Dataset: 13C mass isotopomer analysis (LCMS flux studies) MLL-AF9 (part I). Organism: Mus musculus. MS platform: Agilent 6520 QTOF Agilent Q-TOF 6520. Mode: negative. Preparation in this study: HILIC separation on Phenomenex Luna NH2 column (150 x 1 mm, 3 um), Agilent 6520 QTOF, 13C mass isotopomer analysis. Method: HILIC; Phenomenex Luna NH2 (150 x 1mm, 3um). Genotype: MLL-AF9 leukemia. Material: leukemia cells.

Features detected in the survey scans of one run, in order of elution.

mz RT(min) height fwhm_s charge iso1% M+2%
947.437 26.67 1.5e3 17 - - -
360.145 26.67 1.3e3 14 - - -
905.406 26.67 1.2e3 22 - - -
470.254 26.69 4.9e3 78 - - -
1002.324 26.69 3.6e3 7 1 47 -
500.655 26.69 3.4e3 7 2 58 -
315.253 26.69 2.6e3 6 - - -
929.431 26.69 2.1e3 19 1 63 98
516.279 26.69 1.8e3 25 - - -
683.334 26.69 1.4e3 26 - - -
757.363 26.69 1.3e3 24 - - -
891.406 26.69 1.3e3 22 - - -
273.153 26.71 4.4e3 12 - - -
503.272 26.71 4.4e3 53 - - -
197.807 26.71 3.0e3 46 - - -
691.344 26.71 2.7e3 38 - - -
755.369 26.71 2.4e3 28 - - -
678.328 26.71 1.5e3 19 - - -
417.184 26.71 1.3e3 13 - - -
1028.336 26.72 2.3e3 7 - - -
174.958 26.72 1.7e3 7 - - -
423.093 26.72 1.5e3 43 - - -
444.972 26.72 1.3e3 6 - - -
513.662 26.74 2.3e3 6 - - -
1052.341 26.74 2.2e3 7 - - -
525.663 26.74 1.9e3 6 - - -
505.271 26.74 1.9e3 49 - - -
380.975 26.74 1.9e3 7 - - -
875.404 26.74 1.6e3 24 - - -
487.280 26.76 5.6e3 49 - - -
697.344 26.76 2.7e3 45 1 45 73
358.155 26.76 1.9e3 47 - - -
811.413 26.76 1.5e3 26 1 55 -
620.295 26.76 1.5e3 36 - - -
845.402 26.76 1.4e3 37 - - -
1004.338 26.77 5.6e3 8 1 44 26
501.663 26.77 5.1e3 8 2 64 -
531.282 26.77 2.1e3 57 - - -
529.286 26.79 3.7e3 55 - - -
516.272 26.79 1.9e3 29 - - -
328.030 26.79 1.9e3 8 - - -
460.225 26.79 1.9e3 12 - - -
430.982 26.79 1.8e3 4 - - -
349.074 26.79 1.6e3 15 - - -
347.090 26.79 1.6e3 8 - - -
494.969 26.79 1.5e3 6 - - -
709.355 26.79 1.4e3 26 1 58 -
458.221 26.81 2.2e3 39 - - -
329.090 26.81 1.5e3 18 - - -
365.049 26.81 1.3e3 6 - - -
455.131 26.82 4.8e3 9 - - -
363.054 26.82 2.7e3 10 - - -
679.218 26.82 2.3e3 7 - - -
227.200 26.84 3.5e3 9 - - -
393.030 26.84 3.3e3 11 1 26 -
446.020 26.84 2.2e3 14 - - -
562.122 26.84 2.1e3 8 - - -
457.131 26.84 1.9e3 10 - - -
480.970 26.84 1.3e3 7 - - -
265.147 26.86 3.2e3 8 - - -
517.265 26.86 2.8e3 63 1 49 -
267.170 26.86 2.6e3 10 - - -
429.007 26.86 1.9e3 8 - - -
544.967 26.86 1.7e3 6 - - -
401.190 26.86 1.4e3 5 - - -
693.348 26.86 1.3e3 11 - - -
515.280 26.87 4.0e3 51 - - -
517.272 26.87 2.6e3 19 1 52 -
474.234 26.87 2.0e3 18 - - -
303.145 26.87 1.8e3 10 - - -
530.292 26.87 1.6e3 44 - - -
297.152 26.89 4.6e3 8 - - -
241.216 26.89 3.7e3 9 - - -
513.293 26.89 3.7e3 49 - - -
353.014 26.89 3.6e3 8 1 33 59
545.288 26.89 1.9e3 54 - - -
791.353 26.89 1.7e3 40 - - -
666.323 26.89 1.4e3 27 - - -
594.963 26.89 1.4e3 7 - - -
662.355 26.89 1.4e3 6 - - -
239.059 26.91 5.4e3 11 - - -
223.027 26.91 5.3e3 10 - - -
488.271 26.91 2.7e3 32 - - -
279.231 26.91 2.2e3 7 - - -
253.215 26.91 1.7e3 8 - - -
543.286 26.91 1.6e3 55 - - -
514.289 26.91 1.5e3 21 - - -
236.176 26.91 1.3e3 25 - - -
489.273 26.92 3.2e3 46 - - -
663.344 26.92 3.1e3 36 - - -
403.047 26.92 2.2e3 14 - - -
417.182 26.92 1.5e3 12 - - -
635.217 26.92 1.3e3 6 - - -
680.330 26.92 1.2e3 17 - - -
501.264 26.94 3.4e3 49 - - -
665.330 26.94 2.2e3 42 - - -
635.348 26.94 1.8e3 48 1 53 -
313.908 26.94 1.2e3 32 - - -
499.279 26.96 2.3e3 45 - - -
460.230 26.96 1.8e3 39 - - -
446.229 26.96 1.7e3 41 - - -
644.959 26.96 1.7e3 6 - - -
372.134 26.96 1.5e3 37 - - -
183.011 26.96 1.5e3 10 - - -
502.258 26.97 1.8e3 30 - - -
431.178 26.97 1.5e3 36 - - -
293.176 26.99 4.8e3 9 - - -
388.131 26.99 2.3e3 42 - - -
474.227 26.99 1.7e3 33 - - -
248.047 26.99 1.4e3 7 - - -
351.220 26.99 1.2e3 10 - - -
259.920 27.01 3.3e3 33 - - -
504.272 27.01 1.6e3 46 - - -
811.405 27.01 1.2e3 10 - - -
249.159 27.02 4.8e3 11 - - -
425.057 27.02 3.7e3 7 - - -
502.255 27.02 2.3e3 49 - - -
273.154 27.02 2.0e3 16 - - -
415.177 27.02 1.8e3 57 - - -
329.089 27.02 1.6e3 13 - - -
651.146 27.02 1.5e3 16 - - -
276.931 27.04 2.4e3 33 - - -
331.102 27.04 2.4e3 30 - - -
274.051 27.04 2.1e3 23 - - -
330.080 27.04 1.5e3 33 - - -
422.106 27.04 1.4e3 20 - - -
426.054 27.04 1.4e3 9 - - -
390.129 27.04 1.3e3 24 - - -
694.955 27.04 1.2e3 9 - - -
347.108 27.06 5.4e3 5 - - -
397.078 27.06 3.8e3 8 1 30 -
271.156 27.06 3.3e3 21 - - -
367.238 27.06 1.9e3 4 - - -
488.265 27.06 1.8e3 29 - - -
307.193 27.06 1.8e3 8 - - -
477.057 27.06 1.7e3 7 - - -
299.078 27.06 1.5e3 9 - - -
337.203 27.06 1.4e3 5 - - -
463.034 27.07 3.1e3 11 - - -
269.246 27.07 2.8e3 12 - - -
599.314 27.07 1.5e3 11 - - -
500.268 27.07 1.5e3 29 - - -
314.905 27.09 1.8e3 18 - - -
271.099 27.09 1.8e3 12 - - -
650.140 27.11 3.4e3 29 - - -
597.096 27.11 2.1e3 13 - - -
497.282 27.11 1.7e3 13 - - -
389.124 27.11 1.3e3 15 - - -
460.224 27.12 1.9e3 11 - - -
401.199 27.12 1.4e3 22 - - -
652.141 27.14 1.9e3 20 - - -
675.490 27.14 1.2e3 8 - - -
515.068 27.16 2.1e3 10 - - -
598.102 27.16 1.3e3 6 - - -
513.069 27.17 3.1e3 10 - - -
587.107 27.17 2.5e3 30 1 45 -
661.382 27.17 1.8e3 9 - - -
559.177 27.17 1.5e3 17 - - -
347.090 27.19 5.6e3 11 1 25 40
371.088 27.19 1.7e3 13 - - -
387.062 27.21 5.4e3 11 1 19 -
569.096 27.21 2.4e3 32 - - -
134.894 27.21 1.7e3 108 - - -
664.326 27.21 1.3e3 43 - - -
537.043 27.24 1.9e3 7 - - -
484.136 27.24 1.5e3 24 - - -
649.211 27.26 2.2e3 18 - - -
650.207 27.26 1.5e3 9 - - -
651.184 27.26 1.2e3 10 - - -
471.100 27.27 1.4e3 9 - - -
458.229 27.29 1.6e3 17 - - -
483.135 27.31 3.8e3 26 - - -
504.097 27.31 1.7e3 45 - - -
493.102 27.31 1.5e3 11 - - -
945.000 27.31 1.2e3 14 - - -
944.529 27.32 2.6e3 33 1 60 -
966.517 27.32 2.2e3 59 1 72 -
999.523 27.32 1.6e3 12 2 100 -
931.492 27.32 1.6e3 16 2 81 -
525.130 27.34 4.4e3 19 1 38 25
343.085 27.34 2.8e3 11 - - -
978.514 27.34 2.2e3 16 2 114 -
623.090 27.36 1.7e3 24 - - -
1141.080 27.37 2.2e3 15 - - -
1140.076 27.39 2.5e3 16 2 122 -
600.102 27.39 1.5e3 13 - - -
966.006 27.39 1.4e3 16 - - -
818.473 27.39 1.3e3 27 - - -
471.258 27.41 3.6e3 52 2 45 -
897.282 27.41 3.6e3 16 1 69 40
965.513 27.41 3.4e3 32 - - -
463.140 27.41 1.8e3 15 1 42 -
819.306 27.42 4.8e3 9 1 67 45
451.159 27.42 3.9e3 12 1 40 20
957.248 27.42 2.7e3 19 1 91 -
941.514 27.42 2.1e3 44 - - -
915.500 27.42 1.9e3 50 - - -
1141.579 27.42 1.5e3 15 - - -
943.530 27.44 3.8e3 44 - - -
805.985 27.44 2.3e3 38 - - -
734.496 27.44 2.1e3 30 1 43 -
793.310 27.46 1.8e3 9 1 79 59
427.050 27.46 1.3e3 11 - - -
548.103 27.46 1.3e3 9 - - -
211.081 27.49 1.9e3 13 - - -
503.267 27.51 1.8e3 16 - - -
849.545 27.51 1.4e3 16 - - -
607.055 27.52 4.2e3 18 1 49 -
610.057 27.52 1.3e3 20 - - -
271.156 27.54 2.3e3 8 - - -
663.458 27.54 1.7e3 21 - - -
513.296 27.54 1.4e3 6 - - -
289.063 27.56 1.8e3 7 - - -
276.930 27.56 1.6e3 39 - - -
624.096 27.56 1.3e3 14 - - -
599.107 27.57 5.0e3 22 1 54 -
419.083 27.57 4.4e3 13 1 36 -
480.105 27.57 2.9e3 8 - - -
623.101 27.57 2.6e3 10 1 45 -
640.212 27.57 1.9e3 12 - - -
457.242 27.57 1.8e3 40 - - -
274.054 27.57 1.7e3 13 - - -
622.110 27.57 1.7e3 14 - - -
330.080 27.57 1.4e3 7 - - -
273.154 27.57 1.3e3 77 - - -
345.085 27.59 3.8e3 128 - - -
645.448 27.59 3.3e3 47 1 45 -
621.115 27.59 2.9e3 15 - - -
459.065 27.59 2.7e3 6 - - -
119.035 27.59 2.2e3 18 - - -
763.525 27.59 2.2e3 29 - - -
312.170 27.59 1.8e3 110 - - -
405.032 27.59 1.8e3 16 - - -
716.070 27.59 1.6e3 10 - - -
848.551 27.59 1.5e3 20 - - -
942.517 27.59 1.2e3 46 - - -
619.128 27.61 2.5e3 23 1 47 -
525.114 27.61 1.7e3 9 - - -
195.032 27.61 1.3e3 22 - - -
617.120 27.62 4.2e3 20 1 53 -
713.062 27.62 3.8e3 14 1 62 -
312.906 27.62 1.9e3 36 - - -
347.085 27.62 1.7e3 19 - - -
473.093 27.62 1.7e3 4 - - -
331.102 27.62 1.6e3 59 - - -
458.229 27.62 1.3e3 8 - - -
272.153 27.62 1.2e3 9 - - -
888.570 27.64 2.7e3 11 - - -
609.055 27.64 2.6e3 21 - - -
689.492 27.64 2.0e3 63 - - -
601.119 27.64 1.9e3 9 - - -
260.918 27.64 1.5e3 109 - - -
731.085 27.64 1.5e3 5 - - -
650.137 27.66 5.4e3 86 - - -
671.464 27.66 3.4e3 91 1 55 -
271.156 27.67 3.2e3 55 - - -
957.985 27.67 2.3e3 8 - - -
257.923 27.69 2.6e3 94 - - -
119.032 27.69 1.6e3 5 - - -
472.247 27.69 1.6e3 23 - - -
461.265 27.69 1.4e3 16 - - -
347.090 27.69 1.3e3 13 - - -
326.188 27.69 1.2e3 18 - - -
330.082 27.69 1.2e3 10 - - -
402.052 27.69 1.2e3 13 - - -
513.296 27.69 1.2e3 5 - - -
544.124 27.71 1.3e3 7 - - -
613.159 27.72 4.5e3 15 1 54 46
671.140 27.72 3.2e3 11 1 35 -
979.520 27.72 1.9e3 36 1 59 -
769.529 27.72 1.3e3 11 - - -
751.458 27.74 2.1e3 45 - - -
818.574 27.74 1.9e3 9 - - -
850.560 27.74 1.6e3 40 - - -
359.121 27.76 1.3e3 8 - - -
402.047 27.76 1.2e3 12 - - -
959.017 27.77 4.7e3 25 2 71 -
849.554 27.79 2.2e3 35 - - -
775.536 27.79 2.0e3 24 - - -
620.128 27.79 1.4e3 17 - - -
297.152 27.79 1.4e3 91 - - -
621.126 27.81 1.4e3 13 - - -
343.088 27.82 2.0e3 18 - - -
792.174 27.82 1.8e3 26 - - -
143.106 27.82 1.7e3 123 - - -
749.516 27.82 1.7e3 30 - - -
585.108 27.82 1.6e3 15 - - -
501.258 27.82 1.4e3 36 - - -
400.052 27.84 2.3e3 122 - - -
482.251 27.84 2.0e3 57 - - -
764.179 27.84 1.4e3 13 - - -
332.914 27.84 1.3e3 14 - - -
419.254 27.86 1.4e3 48 - - -
446.227 27.86 1.3e3 6 - - -
860.460 27.87 2.0e3 44 - - -
861.523 27.87 1.6e3 25 - - -
249.974 27.87 1.4e3 48 - - -
808.515 27.87 1.2e3 49 - - -
763.172 27.89 2.9e3 17 1 59 -
597.096 27.89 1.4e3 7 - - -
945.516 27.91 1.9e3 30 2 73 -
544.134 27.91 1.7e3 7 - - -
849.637 27.91 1.5e3 21 - - -
779.522 27.91 1.2e3 24 - - -
437.265 27.92 2.1e3 32 - - -
847.598 27.92 2.1e3 29 - - -
753.466 27.92 1.6e3 41 - - -
461.028 27.92 1.2e3 11 - - -
673.124 27.94 2.1e3 39 1 61 -
531.086 27.96 1.7e3 20 - - -
365.256 27.96 1.4e3 19 - - -
529.078 27.97 2.4e3 21 1 56 -
256.235 27.97 1.4e3 46 - - -
700.500 27.99 3.5e3 108 - - -
546.126 27.99 1.4e3 25 - - -
790.084 27.99 1.3e3 19 - - -
581.094 28.01 4.9e3 4 - - -
775.528 28.01 2.0e3 11 - - -
725.465 28.01 1.8e3 8 - - -
745.158 28.01 1.4e3 22 - - -
719.173 28.02 5.7e3 40 1 57 39
541.163 28.02 4.7e3 20 1 44 -
844.493 28.02 4.2e3 41 - - -
791.171 28.02 2.5e3 34 - - -
846.491 28.02 2.5e3 41 - - -
561.254 28.02 2.2e3 23 - - -
672.480 28.02 1.7e3 11 - - -
837.118 28.02 1.6e3 19 1 62 -
487.284 28.02 1.4e3 8 - - -
667.157 28.02 1.3e3 8 - - -
851.138 28.04 2.5e3 32 1 55 67
789.080 28.04 2.5e3 23 - - -
679.490 28.04 1.3e3 42 - - -
463.279 28.06 1.9e3 34 - - -
248.045 28.06 1.3e3 15 - - -
845.496 28.07 1.8e3 46 - - -
734.215 28.07 1.8e3 15 - - -
581.102 28.09 4.2e3 4 - - -
525.103 28.09 2.4e3 26 1 45 -
543.132 28.11 5.4e3 23 1 47 63
885.548 28.11 1.2e3 64 - - -
517.264 28.12 1.6e3 10 - - -
595.128 28.12 1.4e3 76 - - -
852.138 28.12 1.4e3 38 - - -
445.228 28.14 3.8e3 42 - - -
861.532 28.14 1.5e3 13 - - -
747.527 28.16 4.6e3 52 - - -
791.193 28.16 3.7e3 19 - - -
793.179 28.16 3.0e3 59 - - -
825.545 28.16 2.9e3 46 - - -
851.154 28.16 2.6e3 19 - - -
330.081 28.16 1.4e3 30 - - -
447.223 28.16 1.2e3 20 - - -
738.507 28.17 4.1e3 91 - - -
779.150 28.17 2.0e3 29 - - -
459.019 28.17 1.9e3 92 - - -
265.148 28.17 1.5e3 21 - - -
824.543 28.21 5.1e3 46 - - -
249.974 28.21 1.4e3 18 - - -
688.492 28.24 3.7e3 92 - - -
847.631 28.24 3.0e3 7 - - -
271.098 28.24 1.6e3 64 - - -
861.539 28.26 1.2e3 10 - - -
593.154 28.27 5.0e3 28 1 41 -
261.055 28.27 1.5e3 50 - - -
329.089 28.27 1.4e3 15 - - -
766.535 28.27 1.4e3 47 - - -
733.217 28.29 5.0e3 24 1 64 43
365.257 28.29 3.0e3 10 - - -
739.509 28.29 2.5e3 94 - - -
717.178 28.29 1.5e3 21 - - -
329.092 28.29 1.5e3 32 - - -
347.088 28.29 1.4e3 36 - - -
525.123 28.31 1.5e3 7 - - -
821.584 28.31 1.4e3 14 - - -
501.261 28.31 1.2e3 36 - - -
466.132 28.32 3.9e3 66 - - -
850.634 28.32 1.5e3 24 - - -
802.561 28.34 1.8e3 21 1 55 -
965.516 28.34 1.3e3 44 - - -
725.496 28.37 1.9e3 10 - - -
802.571 28.37 1.8e3 21 1 55 -
659.502 28.39 2.1e3 58 - - -
822.572 28.39 1.9e3 18 - - -
689.500 28.39 1.8e3 34 - - -
861.547 28.39 1.3e3 13 - - -
467.132 28.41 2.0e3 48 - - -
582.075 28.41 1.8e3 75 - - -
776.541 28.41 1.5e3 33 - - -
805.565 28.41 1.4e3 81 - - -
392.290 28.42 3.0e3 60 - - -
662.227 28.42 2.9e3 11 - - -
794.183 28.42 1.9e3 58 - - -
331.106 28.42 1.5e3 17 - - -
372.132 28.42 1.3e3 17 - - -
739.181 28.44 5.1e3 39 1 64 68
463.143 28.44 3.8e3 30 1 42 -
603.238 28.44 1.4e3 8 - - -
583.200 28.46 1.7e3 19 - - -
815.190 28.46 1.7e3 27 1 58 75
